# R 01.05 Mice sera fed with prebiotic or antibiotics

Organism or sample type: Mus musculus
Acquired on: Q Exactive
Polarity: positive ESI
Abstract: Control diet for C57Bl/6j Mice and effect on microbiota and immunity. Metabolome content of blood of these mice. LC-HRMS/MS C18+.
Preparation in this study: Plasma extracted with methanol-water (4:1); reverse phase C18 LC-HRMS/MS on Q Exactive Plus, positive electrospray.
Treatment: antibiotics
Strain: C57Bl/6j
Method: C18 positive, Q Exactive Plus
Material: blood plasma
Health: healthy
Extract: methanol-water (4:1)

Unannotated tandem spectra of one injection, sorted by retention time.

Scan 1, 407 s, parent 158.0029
55.9352 0.022 / 78.9977 0.186 / 95.0497 0.024 / 95.0859 0.025 / 97.0081 0.648 / 106.9923 0.442 / 120.0238 0.074 / 125.0027 1.000 / 130.0080 0.079 / 141.0185 0.024 / 148.0186 0.171 / 158.0035 0.023

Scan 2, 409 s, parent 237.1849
53.0395 0.101 / 55.0188 0.078 / 55.0551 0.176 / 57.0707 0.045 / 65.0394 0.074 / 67.0550 0.196 / 69.0706 0.123 / 79.0548 0.396 / 81.0706 0.183 / 91.0548 0.077 / 93.0705 0.230 / 95.0859 0.103 / 121.1012 0.049 / 172.9780 0.047 / 177.1640 0.300 / 181.0974 0.115 / 194.9215 0.045 / 237.1843 1.000

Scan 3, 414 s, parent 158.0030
58.0660 0.023 / 78.9977 0.157 / 97.0081 0.639 / 106.9924 0.451 / 112.0763 0.024 / 120.0240 0.071 / 125.0027 1.000 / 130.0080 0.122 / 141.0188 0.043 / 148.0186 0.140 / 158.0025 0.021

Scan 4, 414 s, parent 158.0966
55.9351 0.033 / 72.0449 0.019 / 78.9976 0.104 / 95.0861 0.018 / 97.0081 0.486 / 102.0133 0.016 / 106.9923 0.358 / 112.0758 0.017 / 120.0237 0.059 / 125.0027 0.754 / 130.0081 0.079 / 140.0714 0.016 / 141.0182 0.043 / 148.0187 0.085 / 149.0222 0.015 / 158.0965 1.000

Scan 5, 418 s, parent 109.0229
51.9399 0.493 / 67.0550 1.000 / 81.0706 0.514 / 84.0299 0.453 / 93.9452 0.439 / 94.9998 0.441

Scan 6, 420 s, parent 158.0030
55.9352 0.045 / 78.9977 0.148 / 95.0860 0.032 / 97.0082 0.727 / 106.9924 0.448 / 112.0760 0.029 / 120.0237 0.106 / 125.0028 1.000 / 130.0081 0.109 / 141.0184 0.033 / 148.0186 0.153 / 158.0036 0.032

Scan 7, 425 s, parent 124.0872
89.9804 0.093 / 96.0450 0.183 / 112.0397 0.315 / 124.0871 1.000

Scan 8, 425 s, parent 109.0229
67.0551 1.000 / 68.0502 0.669 / 104.1408 0.384

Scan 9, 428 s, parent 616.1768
94.0401 0.027 / 373.7801 0.027 / 428.9122 0.025 / 483.1278 0.061 / 497.1430 0.201 / 498.1500 0.546 / 557.1638 0.555 / 576.3427 0.028 / 616.1768 1.000

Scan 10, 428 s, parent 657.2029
483.1272 0.052 / 497.1418 0.081 / 498.1501 0.501 / 557.1636 0.413 / 616.1766 1.000

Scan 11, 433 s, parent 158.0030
55.9352 0.033 / 67.9550 0.051 / 78.9977 0.143 / 95.0500 0.021 / 97.0081 0.625 / 106.9924 0.423 / 112.0762 0.040 / 112.1122 0.024 / 120.0242 0.081 / 125.0028 1.000 / 130.0081 0.138 / 141.0186 0.021 / 148.0187 0.129 / 158.0030 0.036

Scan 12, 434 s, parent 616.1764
130.8743 0.048 / 164.9273 0.055 / 292.8734 0.051 / 497.1407 0.131 / 498.1487 0.508 / 557.1656 0.547 / 616.1765 1.000

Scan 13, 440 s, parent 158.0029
53.0394 0.024 / 55.0549 0.024 / 55.9352 0.042 / 60.0453 0.022 / 78.9977 0.148 / 95.0499 0.020 / 97.0081 0.708 / 106.9923 0.517 / 120.0239 0.081 / 125.0028 1.000 / 130.0081 0.129 / 141.0188 0.042 / 148.0185 0.149

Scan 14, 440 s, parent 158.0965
55.9352 0.025 / 60.9873 0.023 / 72.0449 0.017 / 78.9975 0.117 / 97.0081 0.475 / 106.9923 0.320 / 112.0762 0.024 / 120.0235 0.066 / 125.0027 0.759 / 130.0082 0.090 / 141.0181 0.057 / 148.0184 0.135 / 158.0965 1.000

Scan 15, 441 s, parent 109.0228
67.0550 1.000 / 68.0503 0.468

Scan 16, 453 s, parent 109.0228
67.0549 1.000 / 68.0502 0.849 / 81.0705 0.482

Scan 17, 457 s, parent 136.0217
57.3413 0.033 / 67.3830 0.123 / 77.3823 0.030 / 82.5396 0.032 / 91.0554 0.053 / 96.7236 0.039 / 102.3390 0.032 / 136.0215 1.000

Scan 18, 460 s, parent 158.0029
57.0705 0.021 / 60.9873 0.022 / 78.9976 0.134 / 97.0081 0.624 / 102.0917 0.026 / 106.9923 0.479 / 112.0758 0.028 / 120.0238 0.085 / 125.0027 1.000 / 130.0080 0.136 / 141.0189 0.023 / 148.0185 0.180 / 158.0035 0.032

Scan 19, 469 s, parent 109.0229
54.0674 0.323 / 67.0549 1.000 / 68.0502 0.603

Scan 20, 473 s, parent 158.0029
55.9351 0.030 / 78.9979 0.101 / 95.0501 0.020 / 95.0865 0.023 / 97.0081 0.687 / 102.0918 0.027 / 106.9924 0.494 / 120.0236 0.093 / 125.0027 1.000 / 130.0082 0.157 / 130.0653 0.021 / 141.0183 0.036 / 148.0182 0.160 / 158.0025 0.026

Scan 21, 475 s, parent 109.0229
67.0551 1.000 / 68.0502 0.644 / 81.0705 0.417 / 104.9699 0.371

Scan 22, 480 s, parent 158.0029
55.9352 0.022 / 58.0660 0.022 / 72.0447 0.020 / 78.9976 0.127 / 97.0082 0.647 / 106.9923 0.449 / 112.0760 0.034 / 120.0237 0.071 / 125.0027 1.000 / 130.0078 0.128 / 141.0183 0.028 / 143.0737 0.020 / 148.0186 0.158 / 158.0030 0.028

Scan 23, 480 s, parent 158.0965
55.9352 0.038 / 78.9977 0.121 / 95.0859 0.017 / 97.0081 0.504 / 106.9924 0.354 / 117.9602 0.023 / 120.0239 0.059 / 125.0027 0.771 / 130.0083 0.086 / 141.0180 0.045 / 148.0184 0.123 / 158.0965 1.000

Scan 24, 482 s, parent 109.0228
67.0549 1.000 / 68.0502 0.871 / 72.9378 0.414 / 81.0704 0.426

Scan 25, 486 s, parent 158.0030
55.9352 0.038 / 58.0657 0.031 / 78.9977 0.156 / 97.0081 0.660 / 106.9923 0.447 / 120.0239 0.099 / 125.0027 1.000 / 130.0082 0.141 / 130.0647 0.021 / 141.0188 0.052 / 148.0184 0.164 / 158.0030 0.069

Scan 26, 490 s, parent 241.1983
55.0550 0.044 / 57.0706 0.051 / 69.0752 0.052 / 75.0268 0.349 / 81.9372 0.034 / 93.0373 1.000 / 116.0526 0.214 / 200.2015 0.070 / 216.8886 0.038 / 241.1982 0.173

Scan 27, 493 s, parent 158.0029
53.0395 0.021 / 55.9351 0.032 / 57.0706 0.023 / 58.0659 0.020 / 78.9977 0.156 / 97.0082 0.668 / 102.0135 0.022 / 106.9924 0.487 / 112.0760 0.023 / 112.1128 0.027 / 117.9600 0.021 / 120.0242 0.091 / 125.0027 1.000 / 130.0079 0.144 / 141.0182 0.061 / 148.0186 0.179 / 158.0034 0.022

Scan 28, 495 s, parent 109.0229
67.0549 0.946 / 68.0502 1.000 / 72.9379 0.716

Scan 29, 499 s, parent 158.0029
53.0394 0.026 / 55.9351 0.028 / 78.9977 0.151 / 97.0081 0.694 / 102.0132 0.020 / 102.0919 0.028 / 106.9924 0.457 / 112.0757 0.024 / 120.0240 0.101 / 125.0026 1.000 / 130.0081 0.153 / 140.0705 0.021 / 141.0182 0.053 / 148.0184 0.177 / 158.0024 0.035

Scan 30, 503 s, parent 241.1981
55.0550 0.041 / 57.0708 0.034 / 75.0268 0.327 / 93.0372 1.000 / 94.9386 0.039 / 95.0858 0.031 / 115.0576 0.045 / 116.0530 0.219 / 200.2012 0.072 / 219.8339 0.031 / 241.1978 0.266

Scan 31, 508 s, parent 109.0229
67.0550 1.000 / 68.0502 0.677 / 72.9378 0.930 / 74.0770 0.390 / 81.0707 0.763

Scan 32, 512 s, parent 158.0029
53.0395 0.026 / 55.9353 0.036 / 78.9977 0.152 / 97.0081 0.670 / 106.9924 0.424 / 112.0761 0.025 / 112.1122 0.027 / 120.0238 0.093 / 125.0027 1.000 / 130.0082 0.146 / 140.0705 0.025 / 141.0186 0.028 / 148.0186 0.167 / 158.0032 0.029

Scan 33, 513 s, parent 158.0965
55.9352 0.036 / 58.0659 0.021 / 76.9338 0.017 / 78.9977 0.119 / 93.8625 0.014 / 95.0492 0.017 / 97.0081 0.529 / 102.0920 0.022 / 106.9923 0.375 / 112.0763 0.014 / 113.0238 0.015 / 120.0236 0.076 / 125.0027 0.688 / 130.0084 0.071 / 141.0181 0.037 / 148.0188 0.123 / 158.0965 1.000

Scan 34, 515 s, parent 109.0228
67.0549 0.514 / 68.0642 1.000 / 81.0703 0.637 / 82.0657 0.388 / 90.9484 0.357 / 101.1059 0.349

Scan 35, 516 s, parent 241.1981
55.0551 0.035 / 57.0706 0.029 / 75.0267 0.415 / 93.0372 1.000 / 115.0577 0.040 / 116.0531 0.183 / 200.2005 0.077 / 228.7856 0.037 / 236.9595 0.036 / 241.1973 0.266

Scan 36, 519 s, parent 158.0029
55.9352 0.033 / 78.9977 0.124 / 95.0861 0.026 / 97.0081 0.690 / 106.9924 0.395 / 112.1127 0.025 / 120.0239 0.072 / 125.0027 1.000 / 130.0080 0.109 / 141.0183 0.035 / 148.0186 0.183

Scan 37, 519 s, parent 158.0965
55.9351 0.036 / 60.9871 0.016 / 76.9339 0.017 / 78.9977 0.079 / 86.0973 0.014 / 97.0082 0.399 / 106.9923 0.262 / 120.0239 0.061 / 125.0028 0.642 / 128.9507 0.019 / 130.0082 0.094 / 141.0181 0.044 / 146.8890 0.014 / 148.0186 0.109 / 158.0965 1.000

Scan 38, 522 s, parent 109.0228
67.0549 1.000 / 68.0502 0.651 / 72.9380 0.339 / 81.0708 0.330 / 87.0048 0.283

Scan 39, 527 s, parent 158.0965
53.0393 0.015 / 55.9352 0.039 / 76.9335 0.020 / 78.9977 0.106 / 97.0081 0.486 / 106.9924 0.319 / 108.9229 0.016 / 112.0761 0.023 / 112.1128 0.017 / 117.9599 0.022 / 120.0240 0.065 / 125.0027 0.721 / 130.0081 0.100 / 141.0185 0.059 / 148.0185 0.110 / 158.0965 1.000

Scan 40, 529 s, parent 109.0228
67.0550 1.000 / 68.0503 0.589

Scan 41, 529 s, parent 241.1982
55.0546 0.025 / 57.0707 0.061 / 69.0707 0.030 / 75.0268 0.426 / 81.0705 0.043 / 92.0286 0.030 / 93.0372 1.000 / 108.9035 0.027 / 115.0579 0.060 / 116.0530 0.209 / 200.2005 0.050 / 215.1668 0.027 / 241.1987 0.267

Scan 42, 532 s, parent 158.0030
53.0395 0.024 / 55.9353 0.029 / 68.0303 0.049 / 78.9977 0.152 / 95.0860 0.023 / 97.0081 0.636 / 102.0918 0.022 / 106.9924 0.412 / 120.0242 0.102 / 125.0027 1.000 / 130.0083 0.182 / 140.0705 0.028 / 141.0184 0.030 / 148.0186 0.199

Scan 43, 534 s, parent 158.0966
55.9353 0.031 / 57.0707 0.017 / 72.0813 0.019 / 78.9977 0.098 / 89.0144 0.014 / 97.0081 0.459 / 106.9924 0.372 / 112.0760 0.023 / 120.0242 0.072 / 125.0028 0.674 / 130.0085 0.111 / 141.0184 0.059 / 148.0186 0.142 / 158.0966 1.000

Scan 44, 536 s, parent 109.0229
67.0550 1.000 / 68.0503 0.988 / 87.0048 0.647

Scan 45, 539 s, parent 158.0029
55.9351 0.047 / 68.0296 0.059 / 76.9333 0.025 / 78.9977 0.110 / 84.0813 0.023 / 95.0501 0.030 / 97.0081 0.575 / 106.9923 0.443 / 112.1122 0.022 / 117.9596 0.028 / 120.0237 0.097 / 125.0027 1.000 / 130.0079 0.128 / 141.0182 0.052 / 148.0183 0.183 / 158.0029 0.040

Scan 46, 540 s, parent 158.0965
53.0394 0.014 / 55.9352 0.029 / 72.0450 0.016 / 78.9976 0.091 / 97.0081 0.461 / 106.9923 0.320 / 108.9465 0.014 / 120.0237 0.078 / 125.0027 0.665 / 130.0083 0.081 / 141.0182 0.072 / 148.0183 0.107 / 158.0965 1.000

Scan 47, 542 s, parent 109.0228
67.0550 1.000 / 68.0501 0.479 / 72.9379 0.701 / 90.9485 0.427 / 96.9641 0.409

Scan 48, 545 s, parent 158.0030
53.0393 0.020 / 55.9353 0.037 / 60.9875 0.022 / 70.0659 0.024 / 78.9977 0.125 / 97.0082 0.654 / 102.0919 0.025 / 106.9924 0.455 / 120.0240 0.080 / 125.0028 1.000 / 130.0078 0.120 / 141.0187 0.043 / 148.0184 0.167 / 158.0030 0.035

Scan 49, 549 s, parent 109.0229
67.0550 1.000 / 68.0503 0.594 / 72.9380 0.528 / 81.0706 0.445 / 100.9424 0.334

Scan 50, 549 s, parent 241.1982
55.0552 0.030 / 57.0707 0.027 / 63.9765 0.024 / 67.0551 0.042 / 75.0268 0.375 / 81.1147 0.030 / 93.0372 1.000 / 101.0118 0.025 / 110.0123 0.025 / 115.0576 0.051 / 116.0530 0.241 / 200.2019 0.045 / 241.1985 0.254

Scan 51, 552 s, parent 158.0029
55.9352 0.063 / 56.0501 0.022 / 58.0660 0.024 / 76.9337 0.020 / 78.9977 0.161 / 97.0082 0.721 / 106.9924 0.460 / 117.9598 0.021 / 120.0239 0.081 / 125.0028 1.000 / 130.0085 0.121 / 130.0654 0.023 / 141.0187 0.046 / 148.0184 0.179 / 158.0032 0.055
